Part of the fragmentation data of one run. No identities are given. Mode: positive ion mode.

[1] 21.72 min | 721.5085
184.1081  100%
185.1831  16%
253.2510  12%
269.1450  12%
345.3700  27%
377.3088  14%
401.1533  13%
415.3140  12%
475.2067  12%
481.3826  17%
483.3721  12%
503.3826  24%
505.3149  12%
509.6093  12%
531.2918  12%
549.2579  14%
591.4120  23%
594.4362  12%
597.6577  16%
631.4988  27%
636.4469  28%
639.1738  18%
647.4488  12%
659.4646  15%
660.5905  13%
661.5181  77%
662.5114  15%
663.6259  44%
665.4390  24%
675.5865  27%
676.8434  22%
677.7367  14%
685.6761  18%
702.8073  29%
703.6201  97%
704.5358  29%

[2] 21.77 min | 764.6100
184.0514  100%
185.0359  24%
186.0320  8%

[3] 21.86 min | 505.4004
97.1008  9%
125.0005  24%
136.0310  11%
149.1861  13%
163.0160  45%
181.0259  16%
215.0694  12%
257.8011  9%
280.1109  10%
299.2864  11%
445.0149  11%
445.2703  22%
446.2748  51%
447.2885  100%

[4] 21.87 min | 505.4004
428.3608  5%
445.3373  11%
446.3319  13%
447.2947  88%
448.2206  4%
459.3047  4%
469.7272  6%
475.1983  4%
477.5411  7%
487.5732  37%
488.3333  25%
497.0312  100%

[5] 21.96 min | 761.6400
184.0652  100%
185.0552  20%
742.6949  11%
743.7299  8%

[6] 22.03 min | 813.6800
184.0016  100%
185.0526  28%
186.0408  10%
754.6599  8%
795.7363  28%

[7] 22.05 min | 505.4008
345.2491  5%
363.3956  4%
364.3213  13%
385.4052  4%
407.2354  42%
408.4514  6%
425.6667  17%
445.3969  10%
446.2175  11%
447.2559  16%
461.1812  5%
463.3259  4%
469.3503  6%
470.3873  4%
487.2643  40%
488.2299  28%
497.0551  80%
505.3981  100%

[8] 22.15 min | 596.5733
90.0282  17%
104.0082  17%
109.1062  19%
129.9308  21%
163.1119  100%
184.9441  15%
185.9323  17%
211.2064  34%
251.8966  17%
301.2752  18%
315.9659  18%
392.0112  17%
439.8093  21%
475.2898  17%
493.5748  16%

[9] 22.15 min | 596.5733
411.2041  5%
467.3286  60%
521.6835  6%
523.3481  100%
536.1261  4%
537.5518  6%
538.7155  6%
561.4169  6%
567.1508  4%
577.6454  12%
578.7917  17%
579.6740  60%

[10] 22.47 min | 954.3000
163.0609  4%
223.0644  5%
237.0800  100%
238.0806  24%
239.0766  19%
311.0988  5%

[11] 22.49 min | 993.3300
385.3043  6%
546.4182  9%
547.3854  9%
565.1725  6%
692.4053  6%
739.5416  11%
796.7896  7%
799.5620  8%
821.7123  12%
822.9014  14%
823.7841  7%
848.6016  6%
850.6940  9%
852.4965  10%
853.7814  8%
855.6417  7%
857.7618  7%
890.6364  12%
905.0206  41%
907.6486  24%
908.5460  15%
932.9401  19%
933.7322  41%
934.7947  13%
935.6246  100%
949.4019  12%
955.1506  9%
956.7327  6%
957.5765  6%
962.9881  15%
975.0859  38%
975.7324  44%
976.7747  39%
980.1276  9%
981.6359  5%
985.3931  6%

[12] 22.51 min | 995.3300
326.9435  11%
332.9471  13%
374.3426  12%
429.0459  11%
491.4299  13%
611.4211  13%
636.3130  11%
642.5514  12%
653.6434  12%
711.5342  11%
727.5380  28%
739.9571  12%
741.5483  64%
742.5320  39%
747.9217  17%
762.3936  11%
769.8731  16%
821.7764  24%
822.5911  20%
831.9232  13%
835.8885  21%
876.1195  14%
888.5828  24%
892.5239  29%
893.8768  31%
907.1288  100%
919.6643  15%
932.7242  16%
934.9082  49%
935.9226  66%
936.8518  38%
937.6129  24%
950.9387  20%
977.6078  31%
978.7351  24%
985.9902  47%

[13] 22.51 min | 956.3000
163.0614  4%
223.0648  5%
237.0801  100%
238.0808  40%
239.0766  50%
240.0780  8%

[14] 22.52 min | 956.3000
237.0789  7%
906.4216  13%
907.3255  100%

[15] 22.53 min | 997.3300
374.2007  16%
607.5877  16%
653.1567  17%
725.6852  16%
729.6814  51%
734.7579  27%
742.6841  30%
743.7642  69%
744.8586  24%
795.6722  39%
825.9214  21%
831.9003  17%
833.6569  22%
846.7477  59%
847.8038  55%
854.8932  39%
858.0624  23%
859.7288  21%
864.7668  19%
881.1008  19%
909.1229  24%
911.0290  18%
912.0415  49%
913.0111  41%
928.3558  19%
934.6406  29%
936.6110  56%
937.6279  78%
938.8853  35%
939.8646  75%
961.6049  34%
962.3334  29%
967.6901  19%
978.8597  32%
979.6685  100%
980.6367  20%

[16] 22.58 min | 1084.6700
1011.6864  18%
1067.5963  100%

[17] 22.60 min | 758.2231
147.0662  19%
149.0454  53%
167.0560  6%
207.0331  10%
221.0851  49%
225.0437  26%
239.0959  13%
267.0000  6%
281.0522  100%
285.0107  10%
299.0626  59%
326.9666  11%
341.0190  70%
344.9775  13%
355.0711  42%
359.0299  44%
400.9861  5%
415.0382  52%
429.0902  16%
475.0054  7%
503.1088  4%

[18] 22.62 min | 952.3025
237.0880  13%
681.1805  5%
902.4387  12%
903.3229  100%

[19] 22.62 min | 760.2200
147.0662  28%
149.0454  82%
150.0442  10%
151.0419  9%
167.0561  9%
184.0740  23%
207.0330  13%
221.0851  56%
222.0859  14%
223.0809  12%
225.0437  34%
239.0959  16%
281.0522  100%
282.0527  42%
283.0493  35%
285.0108  13%
299.0626  60%
300.0633  28%
301.0601  24%
326.9655  11%
327.9673  8%
341.0189  66%
342.0196  33%
343.0167  33%
344.9774  14%
346.9748  8%
355.0711  29%
356.0718  19%
357.0685  21%
359.0296  43%
360.0298  19%
361.0276  23%
415.0383  30%
416.0388  27%
417.0360  33%
429.0912  8%

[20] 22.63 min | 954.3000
163.0611  4%
223.0638  5%
237.0800  100%
238.0805  23%
239.0765  16%
311.0992  5%

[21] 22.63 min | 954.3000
237.0443  8%
904.3748  12%
905.3048  100%

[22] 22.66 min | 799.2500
184.0678  100%
739.6077  13%
781.7090  20%

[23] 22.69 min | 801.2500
184.0104  100%
185.0618  11%
782.6517  14%

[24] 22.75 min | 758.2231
147.0662  20%
149.0454  57%
167.0560  7%
184.0740  5%
207.0332  9%
221.0851  49%
225.0437  26%
239.0958  13%
266.9993  5%
281.0522  100%
285.0107  11%
299.0627  62%
326.9669  12%
341.0189  73%
344.9778  14%
355.0710  43%
359.0297  47%
400.9867  5%
415.0381  54%
429.0899  16%
475.0041  6%

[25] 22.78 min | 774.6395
184.0323  100%
198.0318  24%

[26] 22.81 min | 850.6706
184.0206  57%
790.5592  3%
791.5812  4%
850.6797  100%

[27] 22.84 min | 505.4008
385.3888  10%
407.2895  100%
408.2451  21%
417.1940  5%
445.1754  6%
447.3856  5%
487.4008  24%
488.3694  19%
497.0476  30%
505.4059  95%

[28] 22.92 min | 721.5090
107.8640  37%
121.8624  54%
158.9775  40%
184.0737  100%
186.0623  38%
191.9590  36%
209.7519  43%
219.2097  35%
242.2230  39%
276.2456  35%
357.8091  39%
381.2463  38%
462.0372  41%
680.0993  49%

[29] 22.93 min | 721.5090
184.1611  16%
255.2905  22%
257.1435  17%
343.0922  15%
377.2746  35%
387.2776  19%
439.4078  24%
465.2712  18%
467.4891  21%
481.3418  19%
483.5766  18%
493.3737  18%
531.3104  21%
575.2447  17%
590.2800  14%
591.3708  43%
604.1566  31%
605.6001  19%
618.6010  16%
620.5098  15%
627.4616  23%
636.6569  46%
647.4158  18%
660.5358  20%
661.4622  100%
663.4792  87%
665.6761  15%
677.1503  18%
683.0938  26%
684.7759  16%
685.5547  42%
686.6394  27%
703.1347  83%
703.8661  100%
704.5615  56%
712.3635  18%

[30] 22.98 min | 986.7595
120.9663  12%
146.9819  6%
254.2484  74%
282.2800  12%
374.2065  9%
375.2122  8%
634.5245  4%
635.5472  7%
652.6024  21%
653.6053  100%
732.5096  7%
733.5111  8%
777.5985  53%
836.6715  12%
928.4315  6%

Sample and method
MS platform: LTQ Velos ETD
Study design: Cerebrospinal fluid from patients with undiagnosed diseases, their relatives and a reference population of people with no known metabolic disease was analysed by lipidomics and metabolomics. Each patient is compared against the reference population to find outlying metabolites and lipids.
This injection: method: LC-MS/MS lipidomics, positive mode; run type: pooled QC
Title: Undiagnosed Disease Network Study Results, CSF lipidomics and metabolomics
